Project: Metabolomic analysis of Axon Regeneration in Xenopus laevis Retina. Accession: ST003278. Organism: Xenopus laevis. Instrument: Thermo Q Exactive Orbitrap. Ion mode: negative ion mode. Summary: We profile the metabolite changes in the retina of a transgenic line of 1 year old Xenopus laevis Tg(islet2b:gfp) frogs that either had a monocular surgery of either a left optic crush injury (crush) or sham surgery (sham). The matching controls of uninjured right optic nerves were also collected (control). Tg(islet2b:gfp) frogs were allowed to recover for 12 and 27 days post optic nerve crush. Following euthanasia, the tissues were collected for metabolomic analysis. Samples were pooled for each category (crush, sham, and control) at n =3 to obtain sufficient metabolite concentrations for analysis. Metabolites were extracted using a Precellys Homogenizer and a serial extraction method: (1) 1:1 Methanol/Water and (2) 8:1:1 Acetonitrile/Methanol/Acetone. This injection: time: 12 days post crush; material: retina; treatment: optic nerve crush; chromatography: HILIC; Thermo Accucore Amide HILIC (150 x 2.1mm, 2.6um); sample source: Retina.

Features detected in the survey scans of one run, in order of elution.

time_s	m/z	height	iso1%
15	100.9038	1.7e4	-
15	181.8602	1.6e4	-
15	185.8651	1.4e4	-
15	328.1281	1.4e4	-
15	146.8909	1.3e4	-
15	180.8129	1.2e4	-
15	352.0728	1.1e4	-
15	121.9120	1.1e4	-
15	236.0958	9.8e3	-
15	226.8013	9.2e3	-
15	277.1307	8.9e3	-
15	114.9887	8.8e3	-
15	308.9643	8.7e3	-
15	418.0811	8.4e3	-
15	121.0032	8.3e3	-
15	167.0047	6.1e3	-
15	263.1152	5.9e3	-
15	180.9229	5.9e3	-
15	432.0966	5.7e3	-
15	268.7960	5.6e3	-
15	240.8552	5.5e3	-
15	236.0805	5.4e3	-
15	148.9056	4.8e3	-
15	167.9003	4.6e3	-
15	296.9816	4.4e3	-
15	313.7362	3.1e3	-
15	98.9478	3.1e3	-
15	223.7920	2.9e3	-
16	789.4346	4.4e3	-
16	308.9817	3.0e3	-
16	992.2794	2.6e3	-
17	172.0833	1.2e4	-
18	87.7129	4.1e3	-
18	192.8397	3.9e3	-
18	235.8250	3.9e3	-
18	218.9858	3.1e3	-
21	134.8611	2.3e4	-
23	146.9376	5.6e4	-
23	172.8671	5.6e4	-
23	189.9309	5.3e4	-
23	248.9604	4.9e4	-
23	128.9585	3.6e4	-
23	232.7638	3.6e4	-
23	309.9584	3.4e4	-
23	160.8428	3.1e4	-
23	230.7661	3.0e4	-
23	234.7612	2.9e4	-
23	316.9479	2.8e4	-
23	129.9747	2.7e4	-
23	258.9159	2.4e4	-
23	179.9020	2.2e4	-
23	336.8589	2.0e4	-
23	214.8795	2.0e4	-
23	224.8033	1.9e4	-
23	126.8799	1.7e4	-
23	326.8299	1.6e4	-
23	384.9356	1.6e4	-
23	102.9556	1.5e4	-
23	191.8545	1.4e4	-
23	207.9182	1.4e4	-
23	186.0013	1.3e4	-
23	197.8892	1.3e4	-
23	231.9314	1.2e4	-
23	335.8620	1.2e4	-
23	255.8220	1.2e4	-
23	146.9650	1.1e4	-
23	196.9464	1.1e4	-
23	170.9434	1.1e4	-
23	169.8731	1.1e4	-
23	306.9667	1.1e4	-
23	145.9408	1.1e4	-
23	253.7726	9.7e3	-
23	332.9221	9.3e3	-
23	316.8012	8.2e3	-
23	238.9314	8.2e3	-
23	452.9231	6.7e3	-
23	174.8642	6.5e3	-
23	182.8098	6.4e3	-
23	311.9558	5.9e3	-
23	216.8767	5.9e3	-
23	257.9190	5.8e3	-
23	315.8042	5.2e3	-
23	498.7841	4.7e3	-
23	182.8993	4.2e3	-
23	350.0078	4.1e3	-
23	220.1000	3.5e3	-
23	279.0558	3.5e3	-
23	116.9273	3.3e3	-
23	287.1516	2.8e3	-
23	408.1790	2.7e3	-
24	236.7587	8.1e3	-
24	259.8163	2.7e3	-
25	158.8700	3.0e4	-
25	91.0032	1.7e4	-
25	91.0007	1.3e4	-
25	82.9528	9.9e3	-
25	118.0134	7.8e3	-
25	226.8014	7.5e3	-
25	162.8654	6.9e3	-
25	181.8992	5.6e3	-
25	90.9994	4.8e3	-
25	789.3943	4.6e3	-
25	191.8889	4.3e3	-
25	348.0103	4.3e3	-
25	257.7681	3.9e3	-
25	202.8692	3.4e3	-
25	321.1028	3.3e3	-
25	228.7985	2.8e3	-
25	199.9207	2.8e3	-
26	164.0040	4.3e4	-
26	144.9908	2.8e4	-
26	105.9592	2.6e4	-
26	310.7334	2.4e4	-
26	138.0046	2.3e4	-
26	160.8669	1.7e4	-
26	229.7908	1.6e4	-
26	172.0910	1.3e4	-
26	210.8836	1.3e4	-
26	594.3223	1.2e4	-
26	231.8291	1.2e4	-
26	215.1380	1.0e4	-
26	233.8273	1.0e4	-
26	267.7481	9.7e3	-
26	159.8859	9.4e3	-
26	266.7984	5.1e3	-
26	287.0781	4.8e3	-
26	228.8294	4.7e3	-
26	189.8918	4.4e3	-
26	172.0819	4.2e3	-
26	189.8371	4.0e3	-
26	173.0935	3.5e3	-
26	310.9620	3.0e3	-
27	82.9706	5.8e4	-
30	138.0046	1.8e4	-
31	189.8575	5.8e4	-
31	123.9010	5.6e4	-
31	248.9604	5.3e4	-
31	170.8701	4.6e4	-
31	128.9585	3.3e4	-
31	129.9748	2.8e4	-
31	146.9376	2.5e4	-
31	316.9480	2.4e4	-
31	105.9592	2.4e4	-
31	107.9926	2.3e4	-
31	384.9357	1.5e4	-
31	258.9160	1.3e4	-
31	264.9346	1.2e4	-
31	224.8034	1.2e4	-
31	136.9088	1.1e4	-
31	170.9434	1.1e4	-
31	126.8799	1.0e4	-
31	112.9820	6.8e3	-
31	332.9222	6.6e3	-
31	520.9104	4.6e3	-
31	191.9293	4.0e3	-
31	219.0903	3.4e3	-
31	161.8838	3.1e3	-
33	118.9914	2.7e3	-
34	173.8283	6.9e3	-
36	180.8990	5.4e4	-
36	107.9927	3.8e4	-
36	189.9309	2.9e4	-
36	102.9556	1.9e4	-
36	191.8545	1.5e4	-
36	192.9283	1.2e4	-
36	82.9528	1.1e4	-
36	100.9038	1.0e4	-
36	226.8010	8.5e3	-
36	265.7501	8.0e3	-
36	171.8703	6.5e3	-
36	207.9182	6.3e3	-
36	264.1355	5.8e3	-
36	433.2360	5.3e3	-
36	333.9948	3.9e3	-
36	161.8644	3.8e3	-
36	214.8325	3.6e3	-
36	158.8743	3.3e3	-
36	310.9616	3.0e3	-
36	484.2642	3.0e3	-
36	98.9478	3.0e3	-
36	89.0232	2.8e3	-
36	222.7973	2.7e3	-
37	180.9724	4.5e4	-
37	137.0081	3.3e4	-
37	248.9605	3.0e4	-
37	128.9585	2.7e4	-
37	316.9481	1.5e4	-
37	193.8149	1.5e4	-
37	258.9160	1.2e4	-
37	172.0910	1.1e4	-
37	146.9650	1.0e4	-
37	126.8799	1.0e4	-
37	384.9357	7.6e3	-
37	197.8893	6.5e3	-
37	197.9627	5.0e3	-
37	212.8343	4.0e3	-
37	132.8714	3.6e3	-
38	180.8990	4.5e4	-
38	186.1030	4.4e4	-
38	298.9431	3.7e4	-
